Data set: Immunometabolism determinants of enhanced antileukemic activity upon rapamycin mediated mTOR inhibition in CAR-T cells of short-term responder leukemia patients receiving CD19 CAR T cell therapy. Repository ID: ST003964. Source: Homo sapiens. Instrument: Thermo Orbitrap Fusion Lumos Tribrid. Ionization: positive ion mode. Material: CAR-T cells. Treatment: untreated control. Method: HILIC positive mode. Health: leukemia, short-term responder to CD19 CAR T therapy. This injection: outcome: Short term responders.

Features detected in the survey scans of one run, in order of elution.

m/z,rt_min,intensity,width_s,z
178.1227,0.11,1.2e5,55,-
157.9745,0.12,3.4e5,17,-
155.9742,0.12,1.5e5,8,-
179.1067,0.12,1.3e5,11,-
376.2328,0.12,1.2e5,15,-
139.9879,0.13,3.2e5,19,-
154.9773,0.13,1.8e5,15,-
348.0702,0.13,1.4e5,15,-
140.0019,0.14,1.2e6,14,-
200.0231,0.14,2.2e5,13,-
397.9629,0.14,2.2e5,55,-
184.0734,0.14,1.5e5,15,-
209.1172,0.14,1.4e5,14,-
141.9834,0.14,1.3e5,16,-
280.9536,0.14,1.2e5,11,-
181.0285,0.16,1.2e6,15,-
103.9553,0.16,6.8e5,7,-
183.0615,0.16,2.1e5,16,-
139.1118,0.16,1.3e5,16,-
165.0509,0.17,4.2e5,15,-
154.0049,0.17,1.2e5,12,-
121.9662,0.18,8.0e5,8,-
144.9752,0.18,2.8e5,15,-
202.9942,0.18,1.2e5,16,-
125.0597,0.18,1.2e5,54,-
81.0447,0.19,6.4e5,9,-
136.0618,0.20,1.3e6,4,-
144.9885,0.20,2.3e5,14,-
144.9884,0.20,1.8e5,6,-
136.1121,0.24,1.6e5,48,-
152.0473,0.25,1.3e5,54,-
97.0396,0.29,2.1e5,55,-
123.0553,0.30,1.6e5,56,-
100.0757,0.31,6.5e5,8,-
121.9662,0.33,1.3e6,11,-
95.0604,0.33,4.0e5,21,-
137.0710,0.34,1.3e5,55,-
178.2875,0.35,1.4e5,8,-
157.1699,0.35,1.3e5,55,-
213.1132,0.36,1.5e5,55,-
193.0064,0.37,1.7e5,53,-
144.9770,0.39,2.1e5,7,-
220.1697,0.39,1.5e5,56,-
210.0091,0.40,4.4e5,55,-
100.0757,0.41,6.5e5,4,-
212.1645,0.41,1.4e5,55,-
167.9986,0.41,1.4e5,53,-
126.9720,0.42,1.4e5,15,-
139.1230,0.44,6.5e5,22,-
272.1503,0.44,1.8e5,55,-
96.0444,0.44,1.2e5,22,-
209.1536,0.45,1.6e5,56,-
214.2529,0.45,1.4e5,54,-
196.1261,0.45,1.4e5,40,-
81.0447,0.46,6.4e5,3,-
507.3003,0.46,1.2e5,36,-
100.0757,0.47,7.7e5,7,-
103.1310,0.50,9.1e5,15,-
81.0447,0.50,7.0e5,4,-
256.1755,0.50,1.6e5,51,-
196.1445,0.51,1.5e5,45,-
103.9554,0.54,1.1e6,26,-
102.1306,0.54,1.3e5,5,-
292.1908,0.55,1.2e5,53,-
81.0447,0.56,6.9e5,5,-
230.0041,0.56,2.3e5,52,-
290.2692,0.57,1.8e5,55,-
368.4249,0.57,1.6e5,55,-
268.9987,0.57,1.4e5,5,-
181.1700,0.57,1.2e5,31,-
255.1228,0.57,1.2e5,14,-
247.0939,0.58,7.4e5,55,-
254.0179,0.58,3.2e5,53,-
551.6316,0.58,1.8e5,55,-
102.1316,0.58,1.3e5,14,-
330.2640,0.61,2.0e5,55,-
222.1490,0.61,1.5e5,55,-
121.9662,0.62,1.2e6,5,-
254.0241,0.62,2.0e5,54,-
200.1281,0.63,1.4e5,53,-
468.3891,0.63,1.3e5,36,-
81.0447,0.64,6.9e5,7,-
198.1489,0.64,2.1e5,59,-
137.0961,0.64,1.6e5,55,-
153.1022,0.65,1.3e5,27,-
125.0709,0.66,3.7e5,35,-
164.0069,0.66,1.5e5,47,-
232.9982,0.67,2.7e5,55,-
111.0553,0.67,1.4e5,40,-
153.1386,0.67,1.2e5,41,-
227.0094,0.68,1.3e5,31,-
352.1965,0.68,1.2e5,19,-
166.0975,0.70,7.7e5,56,-
139.1230,0.70,7.1e5,14,-
208.9986,0.70,2.7e5,54,-
113.0597,0.70,1.3e5,55,-
224.1759,0.70,1.2e5,54,-
123.9644,0.71,6.7e5,35,-
144.9770,0.71,3.7e5,5,-
415.2115,0.71,3.2e5,55,-
187.9569,0.71,1.9e5,23,-
125.0903,0.71,1.7e5,55,-
131.1624,0.71,1.4e5,56,-
408.2228,0.71,1.2e5,11,-
105.9535,0.72,5.9e5,36,-
147.9773,0.72,1.9e5,12,-
169.9660,0.72,1.7e5,53,-
102.1309,0.72,1.4e5,8,-
139.0502,0.72,1.2e5,31,-
144.9877,0.73,4.7e5,5,-
310.9185,0.73,2.3e5,42,-
102.1313,0.73,2.2e5,9,-
212.9914,0.73,1.4e5,47,-
548.3271,0.73,1.3e5,39,-
107.0604,0.74,1.2e5,53,-
75.0998,0.74,1.2e5,46,-
253.0206,0.75,1.2e6,55,-
123.9643,0.75,6.5e5,3,-
185.9587,0.75,3.8e5,57,-
268.9234,0.75,3.8e5,37,-
144.9754,0.75,3.5e5,14,-
146.9734,0.75,1.7e5,5,-
336.2018,0.75,1.5e5,37,-
138.0913,0.76,5.9e5,48,-
279.0934,0.76,3.0e5,61,-
432.2380,0.76,1.2e5,41,-
250.0253,0.78,6.3e5,55,-
162.0087,0.78,3.0e5,53,-
235.9131,0.78,2.0e5,27,-
258.2064,0.78,1.4e5,22,-
203.2199,0.78,1.3e5,54,-
130.1590,0.79,1.4e6,46,-
337.1428,0.79,1.5e5,13,-
180.1020,0.79,1.3e5,55,-
210.1125,0.79,1.2e5,14,-
100.0757,0.80,6.8e5,7,-
454.4253,0.80,2.1e5,55,-
364.1422,0.80,1.3e5,48,-
103.1315,0.81,8.7e5,4,-
228.0198,0.82,6.9e5,55,-
230.1400,0.82,3.7e5,56,-
191.1543,0.82,1.6e5,52,-
148.0968,0.83,6.1e5,56,-
179.1180,0.83,2.1e5,55,-
79.0416,0.84,1.4e5,16,-
270.2428,0.84,1.2e5,42,-
123.9644,0.85,6.9e5,25,-
145.9792,0.85,3.9e5,41,-
233.9150,0.85,2.4e5,21,-
124.0757,0.85,1.9e5,55,-
102.1309,0.87,1.8e5,8,-
212.1281,0.87,1.2e5,45,-
280.1906,0.87,1.2e5,18,-
142.1227,0.88,1.5e5,55,-
392.2279,0.88,1.2e5,55,-
438.9895,0.88,1.2e5,32,-
100.0757,0.89,7.0e5,5,-
211.9932,0.89,3.8e5,55,-
352.3209,0.89,2.7e5,57,-
167.1067,0.89,1.3e5,54,-
197.1284,0.89,1.2e5,49,-
152.1071,0.90,1.2e5,43,-
146.9734,0.91,1.5e5,5,-
128.1070,0.92,1.7e5,55,-
388.2541,0.93,1.4e5,8,-
290.1602,0.94,2.2e5,55,-
492.3233,0.95,1.3e6,3,1
419.2346,0.95,5.0e5,3,1
363.1719,0.95,3.3e5,3,-
109.0648,0.95,1.4e5,12,-
102.1315,0.96,2.1e5,11,-
708.5110,0.96,1.3e5,2,-
721.5060,0.97,6.9e5,2,-
656.5818,0.97,5.3e5,3,1
634.6491,0.97,4.5e5,3,-
621.5444,0.97,3.3e5,6,-
577.5195,0.97,2.8e5,3,-
438.3788,0.97,2.1e5,51,-
698.4984,0.98,9.3e5,4,1
105.9536,0.98,6.6e5,28,-
239.1490,0.98,6.1e5,56,-
684.2030,0.98,5.6e5,3,1
659.2867,0.98,5.5e5,7,-
682.3629,0.98,3.9e5,5,-
628.5512,0.98,3.3e5,5,-
355.2842,0.98,3.1e5,3,-
108.0807,0.98,2.6e5,4,-
281.0509,0.99,7.4e5,5,-
299.0619,0.99,7.1e5,6,-
415.0366,0.99,5.2e5,4,-
605.5504,0.99,4.4e5,4,-
702.2128,0.99,4.2e5,5,1
163.5822,0.99,2.7e5,5,-
170.1176,0.99,2.6e5,68,-
670.4677,0.99,2.3e5,3,-
697.3660,0.99,2.3e5,5,-
300.2019,0.99,2.2e5,51,-
72.7046,1.00,1.3e6,5,-
355.0699,1.00,1.2e6,7,1
72.8148,1.00,9.7e5,4,-
